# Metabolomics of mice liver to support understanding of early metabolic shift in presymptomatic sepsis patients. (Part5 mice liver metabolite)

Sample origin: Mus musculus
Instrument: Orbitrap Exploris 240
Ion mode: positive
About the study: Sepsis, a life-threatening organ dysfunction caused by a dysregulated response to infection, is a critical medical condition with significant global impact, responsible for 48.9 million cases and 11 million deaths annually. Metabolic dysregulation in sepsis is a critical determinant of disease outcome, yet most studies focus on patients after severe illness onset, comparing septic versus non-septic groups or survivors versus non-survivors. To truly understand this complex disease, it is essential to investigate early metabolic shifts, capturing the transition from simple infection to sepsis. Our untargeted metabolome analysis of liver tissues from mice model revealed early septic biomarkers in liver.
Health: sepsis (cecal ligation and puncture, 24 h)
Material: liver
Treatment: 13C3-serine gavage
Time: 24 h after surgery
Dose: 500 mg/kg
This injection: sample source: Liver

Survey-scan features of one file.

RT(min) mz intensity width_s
5.78 423.224 7.8e5 3
5.78 360.213 7.8e5 3
5.78 279.134 6.6e5 9
5.78 473.308 5.5e5 3
5.78 446.273 4.7e5 3
5.78 595.353 3.5e5 3
5.78 531.325 3.3e5 3
5.78 629.670 2.7e5 4
5.78 401.287 2.6e5 3
5.78 283.126 2.4e5 3
5.78 595.325 2.3e5 3
5.78 448.781 1.8e5 3
5.80 202.107 1.8e6 3
5.80 282.143 1.1e6 5
5.80 258.074 7.4e5 3
5.80 184.097 5.7e5 3
5.80 269.159 4.0e5 5
5.80 415.737 3.6e5 3
5.80 352.187 3.5e5 3
5.80 328.114 3.3e5 3
5.80 290.171 2.2e5 3
5.80 221.116 2.1e5 3
5.80 329.117 1.9e5 3
5.80 444.246 1.8e5 3
5.81 240.079 9.8e5 3
5.81 382.197 3.8e5 3
5.81 501.754 3.3e5 5
5.81 259.105 3.0e5 3
5.81 384.115 2.6e5 3
5.81 568.808 2.5e5 5
5.81 333.156 2.3e5 3
5.82 179.070 1.5e6 3
5.82 517.275 8.8e5 3
5.82 459.256 6.6e5 3
5.82 429.725 4.7e5 3
5.82 136.076 4.5e5 3
5.82 331.198 3.9e5 3
5.82 104.053 3.1e5 3
5.82 350.173 2.5e5 3
5.83 265.122 1.6e6 3
5.83 652.855 5.2e5 4
5.83 288.192 5.1e5 5
5.83 297.145 4.8e5 3
5.83 221.170 4.5e5 2
5.83 652.604 4.1e5 3
5.83 365.234 2.4e5 3
5.83 402.211 2.3e5 3
5.83 404.193 2.2e5 3
5.83 213.160 2.1e5 7
5.84 254.094 1.2e6 3
5.84 458.309 7.7e5 3
5.84 143.118 6.9e5 3
5.84 659.372 5.5e5 3
5.84 340.150 4.8e5 3
5.84 256.091 3.9e5 2
5.84 362.132 3.9e5 3
5.84 211.105 3.4e5 3
5.84 396.208 3.1e5 2
5.84 593.809 2.5e5 3
5.84 657.357 2.5e5 3
5.84 409.244 2.0e5 3
5.84 171.113 1.8e5 3
5.85 523.257 1.8e6 3
5.85 247.129 1.3e6 3
5.85 501.315 9.9e5 3
5.85 477.234 8.8e5 4
5.85 120.081 8.6e5 6
5.85 425.214 4.8e5 3
5.85 471.256 4.0e5 3
5.85 300.155 3.7e5 3
5.85 245.090 3.2e5 3
5.85 373.256 3.1e5 3
5.85 354.195 3.0e5 3
5.85 534.248 2.7e5 3
5.85 206.139 2.6e5 5
5.85 409.748 2.5e5 3
5.85 446.240 2.5e5 3
5.85 559.284 1.8e5 3
5.85 551.250 1.8e5 3
5.86 373.244 1.7e6 3
5.86 405.271 1.3e6 3
5.86 157.133 1.1e6 3
5.86 274.176 8.4e5 3
5.86 185.128 6.8e5 3
5.86 423.235 5.3e5 3
5.86 610.808 4.4e5 3
5.86 208.097 4.2e5 3
5.86 437.286 3.3e5 3
5.86 490.935 3.2e5 3
5.86 382.245 3.0e5 3
5.86 395.227 3.0e5 3
5.86 296.158 2.5e5 3
5.86 104.071 2.4e5 3
5.86 591.869 2.3e5 3
5.86 303.064 2.2e5 3
5.86 516.267 2.2e5 3
5.86 655.425 2.2e5 3
5.86 320.164 2.2e5 3
5.86 241.095 2.1e5 2
5.86 553.306 1.8e5 3
5.86 416.287 1.8e5 3
5.87 401.287 4.9e5 4
5.87 115.039 3.5e5 3
5.87 504.647 3.0e5 2
5.87 422.730 2.9e5 3
5.87 435.281 2.2e5 3
5.88 255.132 1.8e6 3
5.88 306.145 6.7e5 3
5.88 215.139 5.6e5 3
5.88 201.123 4.3e5 4
5.88 300.217 4.2e5 3
5.88 513.303 3.3e5 4
5.88 187.144 2.7e5 3
5.88 502.298 2.3e5 3
5.88 508.255 2.0e5 3
5.90 384.772 1.1e6 3
5.90 256.850 3.9e5 3
5.90 359.229 3.6e5 3
5.90 515.643 3.2e5 3
5.90 589.260 3.2e5 3
5.90 424.699 2.9e5 3
5.90 558.335 2.1e5 3
5.91 333.192 8.8e5 3
5.91 281.099 7.0e5 3
5.91 331.198 6.9e5 3
5.91 417.246 5.7e5 3
5.91 516.212 3.4e5 4
5.91 393.212 3.4e5 3
5.91 269.160 3.2e5 3
5.91 364.719 3.1e5 3
5.91 565.334 2.5e5 2
5.91 353.180 2.3e5 4
5.92 347.193 9.0e5 3
5.92 253.128 8.6e5 3
5.92 369.175 7.3e5 3
5.92 314.716 6.3e5 3
5.92 437.200 4.1e5 3
5.92 649.981 3.9e5 2
5.92 607.854 3.1e5 3
5.92 501.754 2.5e5 3
5.92 270.155 2.2e5 3
5.92 461.236 1.8e5 3
5.93 308.197 1.3e6 3
5.93 499.251 6.3e5 3
5.93 279.137 6.2e5 4
5.93 350.171 5.4e5 3
5.93 437.251 4.9e5 3
5.93 159.102 3.4e5 3
5.93 487.782 3.2e5 3
5.93 373.281 3.2e5 4
5.93 370.214 2.5e5 3
5.93 258.170 2.3e5 2
5.93 304.186 2.3e5 6
5.93 578.820 2.3e5 3
5.93 509.954 2.2e5 3
5.94 548.634 4.5e5 3
5.94 278.117 4.0e5 3
5.94 345.145 2.8e5 3
5.94 360.213 2.7e5 3
5.94 327.181 2.4e5 3
5.94 445.213 2.3e5 3
5.95 253.152 1.5e6 3
5.95 344.211 1.4e6 3
5.95 313.122 8.4e5 3
5.95 645.876 5.4e5 3
5.95 428.287 4.3e5 3
5.95 248.095 3.7e5 3
5.95 394.745 3.3e5 3
5.95 554.329 2.9e5 3
5.95 775.811 2.2e5 3
5.95 393.225 2.1e5 3
5.95 497.233 2.0e5 3
5.95 388.219 1.8e5 3
5.95 755.078 1.8e5 3
5.95 581.310 1.8e5 5
5.96 361.198 1.1e6 3
5.96 250.093 9.0e5 3
5.96 199.144 8.1e5 3
5.96 350.217 7.9e5 3
5.96 524.822 7.6e5 3
5.96 310.174 6.4e5 3
5.96 450.209 6.2e5 3
5.96 345.214 3.8e5 3
5.96 405.733 2.9e5 3
5.96 344.227 2.9e5 3
5.96 351.225 2.3e5 3
5.96 526.361 2.2e5 3
5.96 537.271 2.2e5 4
5.96 351.243 2.2e5 7
5.96 717.876 1.8e5 3
5.96 581.026 1.8e5 3
5.97 246.145 6.3e5 3
5.97 831.421 3.9e5 3
5.97 572.313 3.8e5 3
5.97 485.934 3.0e5 3
5.97 406.243 2.7e5 3
5.97 425.251 2.5e5 3
5.97 185.128 2.0e5 4
5.97 709.855 1.9e5 3
5.98 501.303 7.8e5 3
